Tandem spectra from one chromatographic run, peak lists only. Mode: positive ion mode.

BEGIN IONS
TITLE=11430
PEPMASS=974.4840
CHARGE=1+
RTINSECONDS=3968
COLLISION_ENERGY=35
812.376 100
665.393 48
683.372 13
794.360 8
827.336 8
647.329 7
956.375 7
845.206 6
737.400 4
899.505 2
562.444 2
487.420 2
END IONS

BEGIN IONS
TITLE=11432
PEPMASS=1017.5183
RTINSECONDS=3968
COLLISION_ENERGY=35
855.413 100
308.147 32
888.401 27
999.282 25
726.385 17
708.458 14
942.574 11
854.305 11
837.204 11
981.501 10
461.354 9
309.099 8
851.320 8
887.372 8
725.459 7
836.167 6
819.205 6
690.561 5
689.646 4
462.376 4
785.468 4
358.739 3
END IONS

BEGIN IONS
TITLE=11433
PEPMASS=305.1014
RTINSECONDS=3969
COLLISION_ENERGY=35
202.990 100
END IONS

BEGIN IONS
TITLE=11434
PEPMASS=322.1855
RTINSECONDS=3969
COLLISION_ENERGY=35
304.096 100
281.101 19
305.175 14
110.954 12
173.922 8
265.282 8
112.991 6
313.149 6
276.027 6
294.164 6
98.985 6
287.125 5
295.278 5
250.117 5
118.902 4
150.111 4
230.151 4
280.204 4
263.248 4
128.911 3
205.118 3
139.857 3
END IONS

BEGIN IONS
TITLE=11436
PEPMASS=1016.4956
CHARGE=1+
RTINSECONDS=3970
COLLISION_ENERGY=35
855.303 100
308.103 45
999.273 36
854.417 36
888.340 25
837.355 25
708.334 22
819.393 20
530.198 16
529.375 14
980.858 13
309.194 12
461.446 11
725.597 11
726.237 10
469.937 9
836.403 9
942.473 8
981.464 8
801.466 8
471.018 7
689.871 7
END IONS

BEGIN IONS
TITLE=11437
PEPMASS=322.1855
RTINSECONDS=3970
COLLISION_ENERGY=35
303.881 100
304.817 41
110.949 15
98.917 13
280.988 10
287.086 9
109.008 8
286.265 8
307.351 7
223.133 7
217.274 7
280.197 7
312.760 6
292.948 6
294.293 6
175.962 5
138.180 5
246.175 5
262.814 5
244.965 5
188.034 4
276.117 4
END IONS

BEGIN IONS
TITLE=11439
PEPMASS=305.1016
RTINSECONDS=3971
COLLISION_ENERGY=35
202.982 100
END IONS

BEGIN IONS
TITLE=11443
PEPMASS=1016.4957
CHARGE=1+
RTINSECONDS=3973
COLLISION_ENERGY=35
855.313 100
837.262 46
999.334 38
308.121 34
888.324 30
854.183 23
725.297 16
462.303 16
819.608 14
726.414 12
309.161 10
708.410 9
942.295 9
870.286 8
981.436 7
530.448 6
970.500 6
851.333 6
780.471 5
931.367 5
690.548 4
417.298 4
END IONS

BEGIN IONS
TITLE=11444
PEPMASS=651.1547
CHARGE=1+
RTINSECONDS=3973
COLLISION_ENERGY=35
271.049 100
272.182 94
520.153 87
519.272 30
566.029 9
634.337 5
434.143 4
565.091 3
633.604 3
476.160 3
502.168 2
END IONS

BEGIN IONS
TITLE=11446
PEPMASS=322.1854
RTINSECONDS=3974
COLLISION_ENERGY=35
304.119 100
276.103 27
303.276 23
110.964 20
305.021 18
301.717 17
98.956 14
95.094 9
264.308 8
208.155 8
119.990 7
291.855 6
186.963 6
295.215 6
260.246 5
243.955 5
278.278 5
113.051 5
102.867 4
216.191 4
221.844 3
223.263 3
END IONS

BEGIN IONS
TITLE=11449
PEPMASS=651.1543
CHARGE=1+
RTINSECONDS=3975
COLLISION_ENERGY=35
271.036 100
272.114 81
520.210 80
519.075 27
476.302 9
566.160 8
434.255 4
634.051 4
404.029 3
433.229 2
END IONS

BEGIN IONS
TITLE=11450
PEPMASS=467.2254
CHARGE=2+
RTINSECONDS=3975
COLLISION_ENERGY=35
449.164 100
386.356 94
325.819 78
407.006 67
771.171 54
295.314 49
397.438 41
393.370 35
253.065 31
423.459 30
431.293 30
439.885 29
409.301 27
365.131 25
458.190 24
379.735 23
369.195 22
453.148 22
298.814 22
309.285 21
630.466 21
429.939 21
END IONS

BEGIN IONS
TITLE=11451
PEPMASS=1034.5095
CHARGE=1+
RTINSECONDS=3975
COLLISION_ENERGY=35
1018.391 100
1000.260 64
658.571 7
856.692 7
886.203 6
768.212 6
838.586 5
691.408 5
925.390 5
993.868 4
1010.869 4
982.498 3
555.770 3
913.986 2
707.645 2
END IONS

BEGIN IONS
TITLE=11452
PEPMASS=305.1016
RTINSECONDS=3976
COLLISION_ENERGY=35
203.008 100
END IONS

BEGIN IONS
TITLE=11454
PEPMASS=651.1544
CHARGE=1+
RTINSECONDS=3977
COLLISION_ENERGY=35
271.056 100
519.103 62
565.021 7
433.080 5
403.242 3
475.209 2
END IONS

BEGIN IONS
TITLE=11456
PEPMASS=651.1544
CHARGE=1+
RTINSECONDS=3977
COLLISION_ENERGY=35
272.023 100
271.023 94
520.089 88
519.354 35
566.100 10
634.463 4
476.042 3
433.973 3
633.855 3
591.070 3
END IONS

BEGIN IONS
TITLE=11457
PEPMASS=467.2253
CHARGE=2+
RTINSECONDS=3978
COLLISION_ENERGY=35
449.535 100
448.855 92
771.234 81
386.217 61
325.967 60
409.337 47
407.296 42
367.271 32
379.221 26
309.285 24
418.928 22
421.169 22
398.054 21
318.180 19
365.590 18
353.335 17
237.090 17
423.156 16
351.161 16
289.993 16
212.905 16
295.059 15
END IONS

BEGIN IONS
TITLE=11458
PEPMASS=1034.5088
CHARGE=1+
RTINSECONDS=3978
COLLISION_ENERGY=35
1016.393 100
998.457 57
725.069 29
368.105 25
869.545 18
794.179 17
914.568 15
871.371 11
836.098 9
887.922 9
818.293 7
738.322 6
854.446 6
641.415 4
END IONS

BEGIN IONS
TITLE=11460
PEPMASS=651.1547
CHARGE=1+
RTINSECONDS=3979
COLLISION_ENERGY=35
271.088 100
519.076 65
564.989 8
433.021 6
475.108 3
END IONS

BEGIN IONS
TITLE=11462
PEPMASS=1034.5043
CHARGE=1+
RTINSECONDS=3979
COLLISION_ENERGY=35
1016.312 100
998.560 48
963.239 24
890.151 20
630.627 17
705.235 16
586.510 15
437.716 15
565.543 14
308.933 13
940.044 13
914.128 11
689.962 11
872.590 11
790.256 9
855.565 9
980.227 7
434.283 7
710.290 7
438.385 5
END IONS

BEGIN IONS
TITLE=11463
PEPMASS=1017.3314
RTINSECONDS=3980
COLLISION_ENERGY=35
854.255 100
308.042 44
998.300 36
836.304 33
887.206 27
855.360 19
725.180 18
529.442 13
707.367 9
999.435 9
818.497 8
869.302 8
689.387 8
980.274 7
461.248 7
941.423 6
779.543 5
470.174 5
837.222 4
726.206 4
825.586 3
800.739 3
END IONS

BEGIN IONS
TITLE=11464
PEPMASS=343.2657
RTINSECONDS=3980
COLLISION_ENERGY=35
325.248 100
307.260 4
END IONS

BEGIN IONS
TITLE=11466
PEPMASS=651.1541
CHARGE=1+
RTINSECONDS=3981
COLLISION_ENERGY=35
271.052 100
519.141 65
433.188 5
565.004 5
475.132 5
501.161 2
403.180 2
END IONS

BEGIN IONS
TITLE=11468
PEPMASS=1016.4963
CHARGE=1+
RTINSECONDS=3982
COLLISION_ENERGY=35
856.422 100
855.729 85
1000.287 73
838.463 46
308.109 40
854.507 37
727.455 35
889.343 26
309.168 22
853.526 19
472.237 16
709.604 15
836.633 14
708.628 13
530.739 12
623.400 11
943.662 10
690.438 9
820.549 9
964.622 8
461.331 8
726.212 8
END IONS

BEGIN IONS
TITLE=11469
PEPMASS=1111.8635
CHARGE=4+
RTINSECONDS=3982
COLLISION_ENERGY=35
1518.538 100
704.717 21
1012.811 14
1408.675 13
648.524 9
1364.323 6
705.588 6
1363.706 6
592.029 6
639.361 5
859.467 5
582.778 5
1575.254 3
845.253 3
696.563 3
1519.676 3
1296.457 2
695.873 2
490.827 2
673.003 2
686.804 2
426.362 2
END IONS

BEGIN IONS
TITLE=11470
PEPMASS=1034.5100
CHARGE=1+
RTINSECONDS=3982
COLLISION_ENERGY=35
1016.016 100
1016.801 46
904.618 24
998.336 22
990.113 15
827.469 14
597.075 10
867.301 8
854.652 6
563.240 5
END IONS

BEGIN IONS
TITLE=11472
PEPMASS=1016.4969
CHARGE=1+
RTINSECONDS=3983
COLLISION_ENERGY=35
856.302 100
838.360 47
307.969 41
1000.540 32
855.094 20
727.440 16
999.933 12
982.338 12
889.143 11
820.421 11
309.056 10
770.340 9
825.230 8
854.366 8
997.538 8
837.335 8
691.462 8
310.123 7
853.475 6
726.248 5
819.281 5
529.714 5
END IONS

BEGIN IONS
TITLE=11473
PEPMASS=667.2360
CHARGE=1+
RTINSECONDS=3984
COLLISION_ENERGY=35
505.044 100
287.165 97
649.156 45
649.808 40
535.014 40
453.294 26
254.931 23
543.509 19
407.393 19
551.435 15
635.695 15
620.478 15
422.985 13
507.388 13
217.168 11
334.934 11
605.466 10
441.223 10
609.365 10
445.280 10
631.093 10
355.407 9
END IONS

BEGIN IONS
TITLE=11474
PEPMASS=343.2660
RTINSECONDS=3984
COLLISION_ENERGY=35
325.258 100
314.311 3
307.244 3
END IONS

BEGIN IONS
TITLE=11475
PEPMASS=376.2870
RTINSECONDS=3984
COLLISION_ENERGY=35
358.223 100
359.167 95
313.359 32
348.284 25
340.220 22
341.141 18
299.111 16
255.154 12
332.274 12
251.253 12
169.106 11
242.288 10
330.133 9
262.303 9
333.097 9
183.124 8
347.303 7
277.107 7
273.218 7
248.130 7
152.849 6
254.089 6
END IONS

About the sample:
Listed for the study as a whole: Petroselinum crispum, blank sample
Acquired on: LTQ-FT (Thermo Fisher Scientific)
This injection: organism: Petroselinum crispum; tissue: shoot; treatment: greenhouse grown; cultivar: Paramount
Study: LC-MS analysis of parsley
Accession: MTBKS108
